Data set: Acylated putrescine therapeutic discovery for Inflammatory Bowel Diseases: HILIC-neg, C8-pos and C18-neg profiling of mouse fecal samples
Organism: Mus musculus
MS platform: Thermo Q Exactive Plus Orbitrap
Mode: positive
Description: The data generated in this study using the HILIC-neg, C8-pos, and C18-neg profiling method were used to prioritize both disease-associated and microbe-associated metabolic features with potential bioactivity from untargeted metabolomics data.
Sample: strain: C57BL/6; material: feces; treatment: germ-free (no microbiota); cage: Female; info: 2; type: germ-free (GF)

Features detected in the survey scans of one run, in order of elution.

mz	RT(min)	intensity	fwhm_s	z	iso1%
236.149	0.59	1.4e6	6	1	11
417.160	0.59	1.3e6	5	1	20
293.063	0.59	1.2e6	2	1	12
282.119	0.59	9.9e5	3	1	9
846.307	0.59	9.4e5	5	1	33
509.147	0.59	9.2e5	5	1	25
255.107	0.59	7.6e5	5	-	-
622.197	0.59	7.2e5	2	1	22
335.094	0.59	7.1e5	5	-	-
460.145	0.59	6.6e5	2	-	-
381.079	0.59	6.5e5	4	-	-
666.230	0.59	5.9e5	4	1	53
222.019	0.59	5.8e5	2	-	-
307.100	0.59	5.3e5	5	-	-
373.196	0.59	5.2e5	5	-	-
710.213	0.59	5.2e5	2	1	33
239.139	0.59	5.1e5	9	-	-
266.123	0.59	4.7e5	11	-	-
497.147	0.59	4.7e5	4	-	-
520.173	0.59	4.5e5	3	-	-
337.110	0.59	4.5e5	4	-	-
313.137	0.59	4.3e5	4	-	-
287.116	0.59	4.1e5	4	-	-
682.226	0.59	3.9e5	2	1	26
492.192	0.59	3.8e5	5	-	-
548.161	0.59	3.7e5	4	-	-
715.274	0.59	3.4e5	2	-	-
227.079	0.59	3.4e5	3	-	-
447.158	0.60	1.8e6	5	1	13
504.178	0.60	6.8e5	4	-	-
258.131	0.60	3.6e5	4	-	-
592.195	0.60	3.4e5	5	-	-
437.126	0.60	9.6e5	5	1	17
487.165	0.60	7.0e5	5	1	23
289.091	0.60	5.1e5	4	-	-
446.151	0.60	4.0e5	3	-	-
267.108	0.60	3.9e5	6	-	-
290.123	0.60	3.6e5	6	-	-
624.234	0.60	3.4e5	4	-	-
272.112	0.60	3.3e5	6	-	-
342.139	0.61	1.4e6	5	1	14
389.191	0.61	1.1e6	5	1	19
264.144	0.61	1.1e6	5	-	-
305.134	0.61	9.3e5	5	-	-
244.079	0.61	8.7e5	5	-	-
361.153	0.61	7.0e5	5	1	37
274.092	0.61	6.3e5	5	-	-
264.095	0.61	4.6e5	5	-	-
299.160	0.61	4.5e5	5	-	-
266.095	0.61	3.6e5	4	-	-
425.176	0.61	3.4e5	5	-	-
330.154	0.61	4.5e5	5	-	-
267.134	0.61	1.1e6	7	1	18
280.090	0.61	9.5e5	5	-	-
356.217	0.61	5.2e5	6	-	-
396.212	0.61	4.5e5	5	-	-
313.175	0.61	4.4e5	4	-	-
246.133	0.61	4.3e5	7	-	-
393.168	0.61	4.1e5	3	-	-
253.154	0.61	4.0e5	7	-	-
259.129	0.61	3.7e5	8	-	-
620.239	0.61	3.6e5	4	-	-
283.165	0.61	3.3e5	4	-	-
258.108	0.62	1.9e6	5	1	13
235.119	0.62	1.4e6	5	1	14
398.228	0.62	1.3e6	5	1	24
539.322	0.62	1.1e6	3	1	36
354.154	0.62	1.1e6	5	-	-
511.291	0.62	7.0e5	6	-	-
269.149	0.62	6.5e5	5	-	-
333.144	0.62	6.5e5	7	1	20
271.140	0.62	6.0e5	6	-	-
281.186	0.62	4.5e5	6	-	-
342.155	0.62	4.1e5	7	-	-
334.176	0.62	4.0e5	7	-	-
371.181	0.62	3.6e5	5	-	-
655.333	0.62	3.4e5	3	1	53
304.165	0.62	3.3e5	7	-	-
538.211	0.62	3.1e5	4	-	-
289.139	0.62	1.3e6	6	-	-
305.084	0.62	1.2e6	5	1	11
256.176	0.62	1.1e6	5	-	-
460.220	0.62	9.1e5	3	1	33
291.133	0.62	7.8e5	5	1	27
226.155	0.62	7.0e5	5	-	-
281.111	0.62	6.2e5	4	-	-
300.144	0.62	6.1e5	7	-	-
284.196	0.62	5.3e5	7	-	-
320.171	0.62	5.2e5	5	-	-
259.078	0.62	5.0e5	4	-	-
273.144	0.62	4.2e5	9	-	-
353.170	0.62	4.1e5	8	-	-
294.181	0.62	3.8e5	7	-	-
375.212	0.62	3.5e5	5	-	-
312.144	0.62	3.5e5	6	-	-
407.115	0.62	3.1e5	5	-	-
295.126	0.63	1.2e6	5	-	-
268.117	0.63	5.7e5	6	-	-
361.171	0.63	4.5e5	9	-	-
275.074	0.63	3.8e5	4	-	-
266.186	0.63	3.7e5	5	-	-
287.142	0.63	4.4e5	4	-	-
251.137	0.63	4.0e5	4	-	-
284.099	0.63	3.2e5	5	-	-
231.097	0.63	3.2e5	4	-	-
271.122	0.64	1.2e6	4	-	-
255.164	0.64	5.8e5	5	-	-
328.119	0.64	3.3e5	5	-	-
252.084	0.64	5.1e5	4	-	-
355.160	0.66	9.9e5	5	-	-
248.100	0.66	5.3e5	3	-	-
281.149	0.66	1.0e6	8	-	-
265.079	0.66	8.1e5	2	-	-
423.146	0.66	6.7e5	2	-	-
245.095	0.66	4.3e5	2	-	-
267.077	0.66	4.2e5	3	-	-
293.111	0.66	4.1e5	5	-	-
312.111	0.68	1.2e6	7	-	-
230.102	0.68	1.2e6	7	-	-
226.118	0.68	3.2e5	3	-	-
326.207	0.68	5.8e5	5	-	-
636.270	0.68	4.8e5	5	-	-
270.192	0.69	1.7e6	6	-	-
227.102	0.69	1.6e6	5	-	-
322.212	0.69	1.3e6	4	1	24
239.149	0.69	7.6e5	3	-	-
275.138	0.69	4.4e5	5	-	-
257.099	0.69	3.6e5	5	-	-
388.186	0.69	3.0e5	7	-	-
539.322	0.69	1.3e6	3	1	40
518.261	0.69	1.1e6	4	-	-
310.176	0.69	1.0e6	5	-	-
359.163	0.69	9.9e5	3	-	-
303.134	0.69	9.4e5	4	-	-
465.187	0.69	9.0e5	6	-	-
520.332	0.69	8.9e5	3	1	26
294.154	0.69	8.7e5	3	-	-
236.091	0.69	8.3e5	4	-	-
432.280	0.69	8.3e5	3	-	-
321.217	0.69	8.3e5	3	-	-
375.191	0.69	8.0e5	3	1	40
362.207	0.69	7.9e5	4	-	-
600.291	0.69	7.8e5	4	-	-
324.155	0.69	7.8e5	4	-	-
339.107	0.69	7.6e5	3	-	-
476.306	0.69	7.5e5	3	1	31
286.139	0.69	7.5e5	3	-	-
350.207	0.69	7.4e5	4	-	-
521.159	0.69	7.4e5	3	-	-
454.233	0.69	7.3e5	5	-	-
449.156	0.69	7.1e5	4	-	-
498.260	0.69	6.7e5	4	-	-
338.207	0.69	6.6e5	4	-	-
279.134	0.69	6.5e5	5	-	-
298.139	0.69	6.3e5	4	-	-
350.171	0.69	5.8e5	3	-	-
608.385	0.69	5.6e5	3	-	-
354.202	0.69	5.5e5	9	-	-
311.160	0.69	5.5e5	4	-	-
357.147	0.69	5.5e5	4	-	-
368.218	0.69	5.5e5	9	-	-
276.144	0.69	5.4e5	3	-	-
352.223	0.69	5.2e5	3	-	-
437.239	0.69	5.0e5	3	-	-
319.128	0.69	5.0e5	7	-	-
332.196	0.69	4.7e5	3	-	-
244.118	0.69	4.6e5	3	-	-
295.165	0.69	4.6e5	9	-	-
559.156	0.69	4.6e5	3	-	-
335.160	0.69	4.3e5	5	-	-
344.181	0.69	4.2e5	3	-	-
325.175	0.69	4.2e5	7	-	-
380.218	0.69	4.2e5	5	-	-
346.176	0.69	4.1e5	3	-	-
309.181	0.69	4.0e5	3	-	-
338.170	0.69	4.0e5	4	-	-
439.185	0.69	3.9e5	3	-	-
308.160	0.69	3.9e5	4	-	-
324.144	0.69	3.8e5	8	-	-
260.128	0.69	3.8e5	3	-	-
514.284	0.69	3.8e5	3	-	-
369.177	0.69	3.7e5	3	-	-
304.186	0.69	3.7e5	3	-	-
347.160	0.69	3.6e5	7	-	-
337.187	0.69	3.6e5	5	-	-
327.171	0.69	3.6e5	2	-	-
328.139	0.69	3.5e5	3	-	-
364.186	0.69	3.4e5	5	-	-
649.275	0.69	3.4e5	3	-	-
283.175	0.69	3.4e5	3	-	-
242.186	0.69	3.3e5	4	-	-
357.213	0.69	3.3e5	4	-	-
399.260	0.69	3.3e5	4	-	-
474.291	0.69	3.3e5	4	-	-
377.170	0.69	3.1e5	5	-	-
419.191	0.69	3.1e5	4	-	-
530.297	0.69	3.1e5	3	-	-
339.154	0.69	3.1e5	8	-	-
328.223	0.69	3.0e5	3	-	-
242.150	0.69	3.0e5	4	-	-
